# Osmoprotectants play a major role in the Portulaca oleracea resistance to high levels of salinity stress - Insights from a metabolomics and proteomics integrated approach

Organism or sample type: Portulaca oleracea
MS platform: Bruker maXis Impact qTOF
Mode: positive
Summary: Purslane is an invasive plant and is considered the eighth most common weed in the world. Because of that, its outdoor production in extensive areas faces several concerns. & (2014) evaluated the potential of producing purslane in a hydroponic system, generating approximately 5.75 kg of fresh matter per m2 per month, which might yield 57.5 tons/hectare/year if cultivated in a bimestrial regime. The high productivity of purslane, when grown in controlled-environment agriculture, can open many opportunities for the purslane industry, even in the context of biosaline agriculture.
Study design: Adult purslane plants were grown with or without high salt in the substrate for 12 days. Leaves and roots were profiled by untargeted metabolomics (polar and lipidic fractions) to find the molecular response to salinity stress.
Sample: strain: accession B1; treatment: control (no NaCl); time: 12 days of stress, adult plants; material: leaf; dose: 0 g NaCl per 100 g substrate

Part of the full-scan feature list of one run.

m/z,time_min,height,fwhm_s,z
505.855,10.56,1.1e3,5,-
693.493,10.56,9.0e2,5,-
777.897,10.56,8.1e2,8,-
896.640,10.57,1.1e3,41,-
839.097,10.57,7.8e2,3,-
783.656,10.58,1.0e3,16,-
531.851,10.58,9.3e2,3,-
1012.725,10.58,7.8e2,12,-
867.620,10.59,8.9e2,21,-
378.900,10.60,9.9e2,18,-
926.164,10.61,8.5e2,9,-
331.002,10.61,8.0e2,6,-
821.584,10.61,7.8e2,8,-
749.622,10.62,1.2e3,13,-
782.644,10.62,1.2e3,12,-
868.122,10.62,9.8e2,25,-
571.389,10.62,8.0e2,7,-
810.080,10.62,7.9e2,15,-
310.201,10.62,7.7e2,4,-
787.599,10.63,1.4e3,13,-
806.593,10.63,1.1e3,16,-
430.913,10.64,1.1e3,9,-
359.316,10.64,9.3e2,5,-
758.553,10.64,8.4e2,5,-
788.601,10.66,8.8e2,10,-
720.190,10.66,1.2e3,16,-
339.345,10.66,9.9e2,11,-
308.193,10.66,9.5e2,5,-
839.100,10.66,8.2e2,18,-
805.589,10.67,1.7e3,13,-
315.156,10.67,9.2e2,8,-
1013.226,10.67,8.1e2,12,-
784.660,10.68,1.2e3,18,1
438.378,10.68,8.2e2,6,-
789.613,10.69,1.2e3,16,1
897.139,10.70,9.9e2,7,-
739.203,10.70,9.0e2,4,-
952.360,10.70,7.8e2,5,-
431.241,10.71,8.1e2,5,-
325.201,10.71,9.5e2,6,-
